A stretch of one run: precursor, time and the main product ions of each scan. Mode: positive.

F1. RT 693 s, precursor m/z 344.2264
(89.0599 100) (113.9540 39) (133.0859 56) (164.0776 49) (311.8453 43)

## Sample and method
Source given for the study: environmental samples
MS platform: Q Exactive
Study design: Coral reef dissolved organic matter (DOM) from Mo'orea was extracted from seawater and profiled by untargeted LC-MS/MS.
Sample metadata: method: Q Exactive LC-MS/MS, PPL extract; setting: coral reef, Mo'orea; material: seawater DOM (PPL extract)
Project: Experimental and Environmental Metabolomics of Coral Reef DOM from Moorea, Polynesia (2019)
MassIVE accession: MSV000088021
